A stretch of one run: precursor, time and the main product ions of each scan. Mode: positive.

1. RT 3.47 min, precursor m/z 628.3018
447.0096(1.00)
428.0071(0.86)
610.9135(0.62)
608.9662(0.56)
609.9982(0.53)
564.8745(0.42)
429.9672(0.39)
444.9125(0.38)
448.1029(0.36)
429.0396(0.34)
411.9926(0.33)
446.0333(0.30)
592.0954(0.29)
514.9099(0.28)
583.9647(0.28)
417.0155(0.27)
438.9757(0.26)
449.1120(0.24)
417.9861(0.24)
584.9766(0.23)
590.9781(0.23)
450.0404(0.22)
382.0317(0.21)
355.1091(0.21)
437.9292(0.21)
609.3299(0.20)
564.0790(0.20)
371.0972(0.19)

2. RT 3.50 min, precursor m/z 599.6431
398.0448(1.00)
382.0508(0.68)
418.0225(0.56)
580.0091(0.51)
416.0735(0.47)
414.0739(0.42)
400.0571(0.38)
399.1526(0.32)
580.9426(0.30)
414.9874(0.24)
383.0635(0.23)
311.0453(0.23)
536.9900(0.20)
417.0857(0.20)
581.9299(0.17)
553.8292(0.17)
535.9955(0.17)
402.0330(0.16)
579.0188(0.14)
420.0681(0.13)
538.0081(0.13)
583.0795(0.12)
365.9698(0.12)
552.9651(0.12)
380.1103(0.12)
384.0270(0.11)
591.4327(0.10)
579.6639(0.10)

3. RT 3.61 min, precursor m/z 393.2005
268.1653(1.00)
374.0701(0.57)
269.1713(0.55)
375.0552(0.49)
267.1799(0.37)
335.2780(0.34)
259.0701(0.28)
157.0612(0.27)
375.2787(0.23)
279.0908(0.21)
251.0993(0.20)
376.0559(0.19)
301.0807(0.19)
348.9435(0.17)
302.0748(0.16)
171.1524(0.16)
364.0360(0.14)
333.1785(0.13)
209.1253(0.13)
211.1248(0.13)
166.9709(0.13)
195.0285(0.12)
199.1329(0.12)
329.1043(0.11)
265.0298(0.11)
383.9645(0.10)
361.9926(0.09)
377.3069(0.09)

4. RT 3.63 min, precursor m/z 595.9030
413.9677(1.00)
259.0067(0.99)
577.9781(0.89)
578.9948(0.57)
359.0424(0.43)
576.9699(0.39)
414.9750(0.31)
548.0803(0.20)
549.0107(0.19)
550.3633(0.17)
360.0368(0.16)
534.0397(0.15)
575.9393(0.15)
562.8922(0.14)
550.9734(0.14)
504.8419(0.14)
535.1122(0.12)
578.1587(0.11)
586.8215(0.11)
531.9684(0.11)
484.3033(0.11)
576.1369(0.11)
532.9753(0.10)
498.8669(0.10)
561.0739(0.10)
361.0336(0.09)
498.1912(0.09)
561.9799(0.09)

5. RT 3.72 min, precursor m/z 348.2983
330.1427(1.00)
192.0663(0.25)
331.1442(0.18)
284.1643(0.14)
312.1394(0.09)
146.1189(0.06)
165.1016(0.06)
120.1558(0.04)
313.0703(0.03)

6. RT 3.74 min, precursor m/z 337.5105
205.1109(1.00)
189.0540(0.78)
267.0586(0.76)
249.0374(0.25)
143.0804(0.22)
231.0677(0.21)
221.0702(0.16)
319.0934(0.11)
206.1431(0.10)
268.0170(0.08)
318.0803(0.07)
115.0749(0.06)
193.0392(0.04)
203.0357(0.04)
320.1490(0.04)
232.0438(0.04)
190.0316(0.04)
300.9907(0.04)
250.0740(0.04)
144.0142(0.03)

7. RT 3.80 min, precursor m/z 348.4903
330.1245(1.00)
332.1632(0.61)
304.1911(0.32)
331.0959(0.21)
192.0820(0.20)
284.1983(0.14)
167.1134(0.13)
312.0922(0.12)
329.1039(0.10)
286.1651(0.08)
166.0852(0.08)
266.1072(0.07)
165.1094(0.05)
183.0478(0.05)
149.1234(0.05)
313.1337(0.04)
220.0983(0.04)
120.1002(0.04)
217.9753(0.04)
285.1460(0.04)
301.0965(0.03)
131.1643(0.03)

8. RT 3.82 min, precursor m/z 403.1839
385.0845(1.00)
386.1035(0.28)
384.0777(0.16)
343.0648(0.10)
316.0349(0.04)
344.1211(0.04)

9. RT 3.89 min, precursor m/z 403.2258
385.0907(1.00)
384.0720(0.29)
386.1538(0.26)
387.0597(0.20)
343.0927(0.16)
371.0308(0.11)
316.0282(0.09)
313.0277(0.07)
177.0557(0.06)
344.0354(0.06)
332.1115(0.05)
379.1083(0.04)
326.0159(0.04)
243.1619(0.04)
193.1044(0.04)
339.0922(0.04)
270.1098(0.04)
373.0814(0.04)
312.0133(0.03)
372.0326(0.03)
368.0411(0.03)
304.9592(0.03)

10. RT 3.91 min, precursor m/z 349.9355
330.1259(1.00)
331.1143(0.28)
192.0899(0.17)
332.1293(0.14)
304.1675(0.12)
284.1223(0.10)
312.1628(0.07)
166.0713(0.06)
165.1114(0.05)
333.0915(0.05)
193.0995(0.05)
220.0170(0.04)
266.2005(0.04)
146.1339(0.03)
167.0909(0.03)
301.0525(0.03)
302.1000(0.03)
248.0894(0.03)

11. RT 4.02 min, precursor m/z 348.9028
330.1428(1.00)
304.1351(0.36)
192.0919(0.26)
331.1347(0.17)
284.1378(0.15)
312.1377(0.12)
332.1658(0.12)
167.0777(0.09)
146.1040(0.08)
302.1218(0.07)
166.0863(0.05)
193.0614(0.05)
165.0739(0.05)
286.1260(0.05)
294.0995(0.04)
285.1230(0.03)
120.1543(0.03)

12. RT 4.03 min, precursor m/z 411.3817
394.0547(1.00)
393.0313(0.78)
371.0431(0.45)
375.0493(0.45)
392.0335(0.36)
395.1151(0.29)
373.9919(0.24)
343.1694(0.15)
364.9824(0.13)
161.0797(0.11)
204.0483(0.09)
376.0869(0.07)
321.0481(0.06)
344.0719(0.06)
349.0592(0.06)
283.0688(0.05)
366.9971(0.05)
372.1258(0.05)
351.0721(0.05)
339.0427(0.05)
385.1311(0.05)
162.0726(0.05)
370.1136(0.05)
190.0578(0.05)
353.0776(0.05)
288.7858(0.04)
326.2877(0.04)
366.1143(0.04)

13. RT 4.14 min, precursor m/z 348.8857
330.1321(1.00)
192.0879(0.29)
331.0828(0.29)
329.0850(0.27)
284.1436(0.14)
312.0930(0.12)
165.0534(0.09)
301.1560(0.09)
193.0125(0.08)
302.0805(0.08)
299.0231(0.08)
304.1550(0.07)
220.0180(0.07)
166.0782(0.07)
120.0857(0.06)
167.0689(0.06)
294.0067(0.05)
332.0450(0.05)
223.0225(0.04)
146.1350(0.04)
266.1107(0.04)
316.9291(0.04)
315.0977(0.04)
195.1014(0.03)
287.9385(0.03)
305.0822(0.03)
147.1179(0.03)
177.0766(0.03)

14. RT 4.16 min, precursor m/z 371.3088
343.0537(1.00)
325.0746(0.55)
135.1017(0.21)
297.0807(0.16)
353.0540(0.15)
299.0987(0.14)
307.0845(0.11)
165.0648(0.10)
177.0688(0.10)
163.1124(0.09)
161.0584(0.09)
326.0955(0.08)
147.0931(0.08)
327.0876(0.08)
344.0811(0.08)
269.0759(0.07)
217.0635(0.07)
149.0868(0.06)
207.0759(0.05)
195.0858(0.05)
235.0413(0.04)
279.0864(0.04)
351.0615(0.03)
109.1115(0.03)

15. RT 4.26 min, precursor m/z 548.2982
530.0823(1.00)
531.0565(0.32)
512.0909(0.19)
482.1258(0.14)
532.0513(0.10)
494.0892(0.09)
513.1199(0.07)
483.0881(0.04)
495.0980(0.04)

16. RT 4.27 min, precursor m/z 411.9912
394.0925(1.00)
393.1036(0.60)
371.0721(0.48)
395.0908(0.33)
161.0598(0.12)
204.0777(0.11)
375.0623(0.11)
343.0815(0.10)
367.0765(0.10)
372.1091(0.09)
353.0310(0.09)
366.1252(0.08)
283.1490(0.06)
396.0862(0.06)
325.0123(0.05)
276.0072(0.05)
189.9827(0.05)
365.1104(0.05)
376.0723(0.05)
351.0865(0.04)
162.1026(0.04)
163.0791(0.04)
377.0535(0.04)
229.0601(0.04)
349.0529(0.04)
339.1020(0.04)
369.0662(0.04)
203.0690(0.04)

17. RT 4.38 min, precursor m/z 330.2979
165.1006(1.00)
166.0845(0.43)
284.1533(0.43)
120.1334(0.25)
181.1174(0.18)
308.0377(0.10)
307.1073(0.10)
306.8256(0.08)
313.1193(0.06)
285.1335(0.06)
309.2559(0.05)
147.0531(0.04)
245.9503(0.03)
308.7159(0.03)
167.0785(0.03)
312.0892(0.03)

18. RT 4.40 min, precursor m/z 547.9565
530.0563(1.00)
528.0381(0.46)
531.0181(0.39)
529.1025(0.24)
510.0550(0.16)
496.1084(0.13)
387.9955(0.11)
512.0471(0.11)
511.0918(0.10)
484.0862(0.08)
449.9808(0.07)
485.0649(0.07)
483.0000(0.07)
531.9894(0.07)
355.0781(0.07)
504.9814(0.07)
482.0528(0.06)
513.1082(0.06)
312.0521(0.05)
371.0663(0.05)
497.0324(0.05)
495.0827(0.05)
502.9699(0.04)
402.0803(0.04)
345.1574(0.04)
350.0531(0.04)
353.0949(0.04)
283.1036(0.04)

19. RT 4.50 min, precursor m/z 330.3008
165.0899(1.00)
284.1380(0.91)
166.1177(0.44)
120.1211(0.25)
313.0477(0.23)
181.0541(0.19)
285.1272(0.14)
149.0517(0.13)
311.0682(0.09)
258.0899(0.07)
312.0574(0.05)
295.0336(0.05)
180.0969(0.05)
137.0990(0.04)
308.2920(0.03)
306.8442(0.03)

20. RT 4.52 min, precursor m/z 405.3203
387.1257(1.00)
223.0996(0.47)
386.0399(0.26)
388.1319(0.18)
165.0447(0.11)
205.0531(0.09)
389.1455(0.07)
371.0421(0.05)
225.0146(0.05)
224.0755(0.05)
222.0576(0.04)
195.0516(0.04)
379.7642(0.03)
369.1318(0.03)
204.0067(0.03)

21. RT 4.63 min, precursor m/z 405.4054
389.1310(1.00)
223.0656(0.53)
387.0970(0.33)
388.1279(0.18)
386.0614(0.15)
225.0480(0.13)
207.0627(0.11)
371.0630(0.10)
205.1079(0.08)
316.0710(0.07)
224.0471(0.06)
375.0577(0.06)
369.0785(0.05)
345.0320(0.05)
164.9959(0.04)
363.0732(0.04)
399.7718(0.03)

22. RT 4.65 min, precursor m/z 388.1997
371.0582(1.00)
343.0749(0.14)
369.0664(0.14)
370.1298(0.12)
161.1027(0.10)
346.0511(0.09)
353.0193(0.08)
368.1308(0.07)
177.0731(0.05)
325.0648(0.05)
372.0378(0.05)
162.0585(0.05)
299.1111(0.04)
329.0906(0.04)
356.1143(0.03)

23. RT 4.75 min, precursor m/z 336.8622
317.1081(1.00)
303.0644(0.25)
205.0734(0.25)
318.1699(0.16)
189.0444(0.15)
267.0746(0.13)
299.2072(0.12)
231.0219(0.12)
319.1407(0.10)
249.0829(0.09)
143.1316(0.06)
304.1502(0.06)
247.0558(0.05)
221.0273(0.05)
193.0253(0.04)
275.1568(0.04)

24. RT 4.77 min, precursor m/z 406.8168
223.0393(1.00)
225.0819(0.73)
389.0782(0.37)
387.1292(0.34)
388.0158(0.26)
224.0701(0.14)
205.0609(0.11)
390.1466(0.08)
355.0453(0.08)
342.9768(0.07)
388.2269(0.06)
370.9381(0.05)
317.9372(0.05)
277.1839(0.05)
226.0689(0.05)
372.9986(0.05)
207.0617(0.05)
360.0722(0.05)
361.1167(0.04)
301.0533(0.04)
345.0360(0.04)
377.0613(0.04)
371.9925(0.04)
214.9883(0.03)

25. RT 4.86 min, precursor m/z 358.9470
177.0770(1.00)
181.0752(0.71)
341.0734(0.63)
151.0456(0.41)
167.0580(0.40)
150.0873(0.28)
178.0668(0.27)
313.0607(0.25)
329.0441(0.22)
285.1422(0.22)
219.0390(0.21)
339.0170(0.18)
137.1213(0.16)
341.9982(0.14)
331.0543(0.14)
327.0148(0.13)
267.1058(0.13)
295.0280(0.12)
340.0559(0.11)
149.0925(0.10)
179.0490(0.10)
164.9926(0.10)
183.0692(0.09)
207.0465(0.08)
235.0643(0.07)
315.0870(0.07)
135.0310(0.07)
205.0381(0.06)

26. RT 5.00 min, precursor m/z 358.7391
339.0255(1.00)
341.0895(0.96)
340.1660(0.61)
177.0840(0.60)
151.1013(0.55)
329.1042(0.45)
219.0620(0.34)
313.0165(0.32)
323.0707(0.24)
342.1101(0.23)
166.9835(0.22)
181.0159(0.20)
295.0593(0.18)
311.0574(0.16)
339.2627(0.16)
321.0432(0.13)
265.0535(0.12)
335.0751(0.11)
315.1081(0.11)
262.9754(0.11)
152.0215(0.10)
297.0259(0.10)
357.0734(0.10)
331.2115(0.10)
147.0688(0.10)
238.0388(0.10)
300.0524(0.10)
268.1208(0.10)

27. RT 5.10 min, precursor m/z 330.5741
311.0570(1.00)
261.0681(0.62)
301.0250(0.62)
313.0648(0.60)
215.0386(0.47)
284.0773(0.44)
285.1395(0.30)
296.9630(0.24)
165.1032(0.22)
181.1335(0.22)
269.0950(0.22)
312.0480(0.21)
299.0666(0.21)
273.0858(0.19)
302.0240(0.19)
271.0738(0.17)
258.1212(0.17)
166.0471(0.16)
281.1287(0.15)
241.1209(0.15)
229.1071(0.12)
282.9953(0.12)
259.0774(0.11)
287.0565(0.11)
293.0419(0.10)
120.0924(0.10)
295.1372(0.08)
269.9944(0.08)

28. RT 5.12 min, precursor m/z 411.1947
394.0590(1.00)
393.0359(0.93)
395.0297(0.81)
365.0680(0.70)
349.0624(0.48)
356.0785(0.41)
392.0599(0.38)
367.0572(0.32)
366.0708(0.27)
391.0721(0.27)
351.0842(0.22)
283.1527(0.17)
231.0436(0.15)
187.0947(0.14)
350.0178(0.14)
204.0870(0.13)
375.0960(0.13)
376.9752(0.12)
368.1105(0.12)
357.0535(0.11)
322.0850(0.11)
216.9648(0.11)
230.0877(0.11)
371.0428(0.11)
374.1129(0.10)
381.0891(0.10)
388.0529(0.10)
285.0850(0.10)

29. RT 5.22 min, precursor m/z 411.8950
394.0729(1.00)
395.0935(0.24)
393.0370(0.16)
204.1076(0.11)
203.0957(0.07)
349.0758(0.07)
350.0825(0.05)
365.0553(0.03)

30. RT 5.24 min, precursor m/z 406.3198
371.0499(1.00)
372.0242(0.23)
161.0893(0.12)
343.0852(0.04)

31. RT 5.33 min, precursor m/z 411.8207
394.0815(1.00)
395.0706(0.32)
349.0801(0.18)
393.0645(0.15)
204.0856(0.12)
350.1320(0.10)
229.0361(0.10)
365.0345(0.10)
367.0750(0.07)
366.1171(0.07)
203.0247(0.06)
295.0761(0.04)
384.1085(0.04)
219.0130(0.03)
217.9998(0.03)

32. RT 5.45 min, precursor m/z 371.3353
343.0610(1.00)
353.0768(0.67)
325.0581(0.34)
352.0582(0.26)
161.0606(0.25)
163.0674(0.22)
192.0612(0.21)
297.0513(0.21)
192.9903(0.19)
326.0834(0.18)
217.0376(0.18)
191.0624(0.17)
354.0848(0.16)
177.0779(0.15)
307.0995(0.14)
147.0753(0.14)
327.0418(0.14)
194.0310(0.13)
299.0665(0.12)
135.0816(0.12)
214.9803(0.12)
137.1181(0.11)
339.0475(0.11)
344.0220(0.11)
165.0482(0.10)
335.0809(0.10)
180.0606(0.10)
354.9586(0.09)

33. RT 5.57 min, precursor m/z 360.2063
342.1006(1.00)
343.0942(0.40)
290.0950(0.16)
341.1157(0.11)
167.1175(0.05)
332.1038(0.04)

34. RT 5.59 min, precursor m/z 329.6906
311.1122(1.00)
312.9937(0.45)
214.9644(0.36)
311.9999(0.30)
269.0551(0.26)
283.0574(0.24)
217.0812(0.20)
284.1824(0.20)
310.1050(0.20)
287.1138(0.16)
301.0686(0.15)
216.1353(0.13)
240.0412(0.12)
177.1491(0.12)
251.0457(0.12)
285.0335(0.11)
297.0060(0.09)
227.0116(0.09)
313.2081(0.08)
191.0941(0.07)
253.0212(0.07)
225.0415(0.07)
255.0320(0.07)
181.0868(0.06)
151.1396(0.06)
197.0603(0.06)
219.0429(0.06)
142.0219(0.06)

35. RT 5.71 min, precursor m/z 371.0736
177.0641(1.00)
325.0909(0.77)
343.1017(0.37)
297.0848(0.28)
353.0871(0.15)
161.0477(0.15)
326.0817(0.12)
263.0339(0.10)
135.0525(0.09)
335.0410(0.09)
178.0311(0.07)
195.0535(0.07)
234.9986(0.07)
307.0138(0.05)
299.0370(0.05)
149.0441(0.05)
147.0588(0.04)
354.0243(0.04)
175.0497(0.04)
216.9573(0.04)
344.0881(0.04)
121.1543(0.04)
189.0484(0.04)
283.0352(0.04)
298.1142(0.03)
351.1021(0.03)
162.0475(0.03)

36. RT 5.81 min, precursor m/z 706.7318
560.3451(1.00)
561.3571(0.76)
398.3134(0.61)
399.3548(0.43)
562.3369(0.22)
536.4594(0.09)
689.0648(0.08)
366.2534(0.06)
400.0747(0.06)
686.9466(0.06)
317.0162(0.06)
547.1975(0.06)
397.0835(0.05)
398.6559(0.04)
381.2924(0.04)
380.4030(0.04)
411.1379(0.04)
642.1130(0.04)
687.8716(0.04)

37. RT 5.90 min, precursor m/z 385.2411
352.9817(1.00)
367.0507(0.85)
366.0688(0.35)
193.0388(0.27)
368.0902(0.15)
314.9618(0.13)
365.1601(0.11)
344.0282(0.10)
209.0830(0.09)
371.0227(0.09)
339.0806(0.07)
357.1245(0.06)
191.0752(0.06)
348.0921(0.05)
340.3294(0.05)
356.1337(0.05)
217.0378(0.05)
221.0352(0.04)
203.0573(0.04)
349.1603(0.04)
347.2400(0.04)
219.0410(0.04)
377.3998(0.04)
287.0888(0.04)
380.1762(0.04)
253.0348(0.03)
368.9831(0.03)
355.0962(0.03)

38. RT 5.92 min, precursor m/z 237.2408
219.1433(1.00)
135.1385(0.30)
201.1474(0.24)
161.1199(0.16)
177.1692(0.12)
220.2178(0.09)
163.1129(0.07)
123.1485(0.07)
121.1494(0.06)
111.1439(0.06)
181.0567(0.04)
149.1375(0.04)
136.1494(0.04)
202.1121(0.03)
167.1145(0.03)

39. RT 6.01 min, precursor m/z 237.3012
219.1447(1.00)
181.1201(0.42)
135.1720(0.29)
123.1502(0.20)
201.1664(0.17)
167.1141(0.16)
177.1649(0.11)
163.1212(0.10)
161.0867(0.09)
191.1713(0.07)
149.1602(0.07)
107.1448(0.07)
153.1016(0.05)
159.1537(0.05)
220.1795(0.04)
195.1635(0.04)
133.1580(0.04)
202.1422(0.03)
206.0713(0.03)
175.1714(0.03)

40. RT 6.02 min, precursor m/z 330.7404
313.0730(1.00)
214.9917(0.50)
287.0394(0.23)
297.0365(0.13)
311.1282(0.09)
191.0629(0.08)
216.0261(0.08)
314.0227(0.07)
269.0109(0.06)
301.0836(0.06)
312.1728(0.05)
193.0381(0.05)
271.0239(0.03)

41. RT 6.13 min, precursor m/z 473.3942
455.0916(1.00)
456.1073(0.26)
457.2026(0.17)
437.2236(0.15)
454.2240(0.14)
453.2495(0.06)
385.1739(0.05)
281.1321(0.05)
411.1004(0.05)
438.2079(0.05)
439.1743(0.05)
327.1469(0.04)
367.1468(0.04)
419.1882(0.04)
409.1125(0.03)
321.1079(0.03)
428.2395(0.03)
343.1193(0.03)

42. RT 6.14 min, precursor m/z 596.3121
166.0597(1.00)
577.0385(0.48)
413.1338(0.28)
579.0582(0.28)
578.0847(0.27)
271.0522(0.24)
399.0510(0.20)
330.1390(0.17)
432.0974(0.15)
167.0569(0.13)
414.1837(0.12)
551.9537(0.11)
561.1195(0.11)
457.1252(0.10)
549.0847(0.09)
580.0778(0.09)
404.0644(0.08)
248.9995(0.08)
411.0437(0.07)
560.0756(0.07)
232.1638(0.06)
272.0045(0.06)
576.1096(0.06)
371.0800(0.06)
359.1714(0.06)
520.0182(0.06)
533.1520(0.06)
341.1194(0.06)

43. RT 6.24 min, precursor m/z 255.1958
237.0825(1.00)
227.1203(0.69)
235.0208(0.68)
135.0876(0.48)
111.1013(0.48)
191.2095(0.43)
226.1151(0.40)
238.1779(0.30)
210.1157(0.30)
214.2097(0.30)
205.1154(0.27)
208.9716(0.27)
149.1470(0.23)
211.0834(0.23)
209.2526(0.09)
236.1779(0.09)
197.1461(0.07)
193.0483(0.03)

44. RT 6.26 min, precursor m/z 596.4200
551.9931(1.00)
579.9702(1.00)
577.0317(0.45)
166.1083(0.40)
579.0356(0.40)
577.9801(0.29)
271.1370(0.14)
533.0658(0.13)
461.0960(0.12)
550.9464(0.10)
561.9869(0.09)
413.1802(0.09)
365.1385(0.09)
550.0084(0.08)
532.1239(0.08)
549.1785(0.07)
559.1218(0.07)
563.0222(0.07)
460.0893(0.06)
432.1447(0.06)
555.9797(0.06)
399.1087(0.06)
414.9883(0.06)
554.0460(0.06)
414.1476(0.05)
576.0877(0.05)
559.9810(0.05)
411.0753(0.05)

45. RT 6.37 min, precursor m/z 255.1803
237.1076(1.00)
239.0247(0.87)
236.2369(0.74)
230.8349(0.41)
209.0445(0.40)
223.0847(0.39)
139.1359(0.35)
209.1807(0.33)
197.0052(0.30)
227.2286(0.26)
162.0844(0.26)
218.0845(0.25)
192.0846(0.25)
170.1469(0.25)
236.9216(0.23)
190.8658(0.23)
212.9465(0.22)
102.1153(0.21)
226.9286(0.20)
194.0219(0.18)
182.0526(0.17)

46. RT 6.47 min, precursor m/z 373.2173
193.0406(1.00)
354.0305(0.20)
355.0569(0.17)
195.0131(0.07)
144.9971(0.05)
336.0838(0.03)
194.0150(0.03)
311.0425(0.03)
327.9945(0.03)

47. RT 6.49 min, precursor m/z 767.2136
409.0562(1.00)
747.0450(0.63)
705.0347(0.51)
748.0579(0.45)
749.0728(0.39)
395.0736(0.39)
750.1315(0.21)
441.0930(0.18)
381.0602(0.17)
410.0967(0.17)
703.0825(0.17)
379.0485(0.11)
730.1414(0.10)
527.9689(0.09)
702.0029(0.09)
731.0826(0.09)
380.1198(0.09)
587.9088(0.08)
307.1182(0.08)
411.0475(0.08)
729.1285(0.08)
423.1961(0.08)
734.0565(0.07)
724.1462(0.07)
722.9985(0.07)
571.9095(0.07)
633.0546(0.07)
573.0407(0.07)

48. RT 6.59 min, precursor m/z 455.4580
437.1971(1.00)
367.1731(0.78)
419.2621(0.49)
291.1901(0.48)
349.1394(0.41)
438.2291(0.26)
439.2538(0.23)
279.1328(0.23)
420.2259(0.23)
435.1941(0.21)
297.1182(0.20)
368.1766(0.18)
385.1894(0.18)
307.1597(0.16)
309.1374(0.15)
436.1400(0.14)
281.1263(0.14)
331.1709(0.12)
325.1808(0.09)
292.1908(0.09)
299.1738(0.09)
303.1463(0.09)
350.1461(0.08)
265.1234(0.08)
249.1475(0.08)
327.1776(0.08)
263.1059(0.08)
421.2472(0.07)

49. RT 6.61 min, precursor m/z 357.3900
193.0154(1.00)
339.0450(0.30)
194.0201(0.13)
340.0206(0.07)
145.0593(0.04)
320.9876(0.04)
163.0318(0.03)

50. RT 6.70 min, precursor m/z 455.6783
437.2257(1.00)
439.2249(0.52)
419.2002(0.38)
438.1824(0.35)
421.2938(0.32)
367.1312(0.30)
297.1490(0.25)
299.1292(0.21)
263.1435(0.18)
291.0964(0.18)
343.1018(0.18)
309.1980(0.17)
436.2087(0.17)
281.1375(0.17)
420.2076(0.17)
385.1276(0.17)
279.1718(0.14)
351.1281(0.14)
339.1771(0.12)
265.1570(0.12)
323.2112(0.12)
277.0884(0.12)
403.3061(0.11)
283.1796(0.10)
349.1511(0.10)
305.2210(0.09)
321.1866(0.09)
293.1460(0.09)

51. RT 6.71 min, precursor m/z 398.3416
323.0707(1.00)
379.0240(0.44)
337.0497(0.30)
380.1882(0.29)
253.1503(0.28)
181.0499(0.26)
379.2651(0.25)
369.0424(0.24)
342.2753(0.20)
159.0568(0.19)
355.0693(0.19)
363.2695(0.18)
142.0833(0.16)
324.1076(0.16)
145.1349(0.15)
311.0537(0.15)
375.2397(0.14)
380.9435(0.14)
381.1747(0.13)
339.0712(0.12)
383.3267(0.12)
350.9717(0.11)
305.0753(0.11)
187.1101(0.10)
338.1807(0.10)
193.0424(0.10)
189.0753(0.09)
325.1298(0.09)

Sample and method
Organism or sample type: Fungi
Acquired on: amaZon X
Preparation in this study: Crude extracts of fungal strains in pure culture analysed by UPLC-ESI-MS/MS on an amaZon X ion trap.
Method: UPLC-ESI-MS/MS, amaZon X
Material: crude extract of pure fungal culture
Setting: root endosphere isolate
Title: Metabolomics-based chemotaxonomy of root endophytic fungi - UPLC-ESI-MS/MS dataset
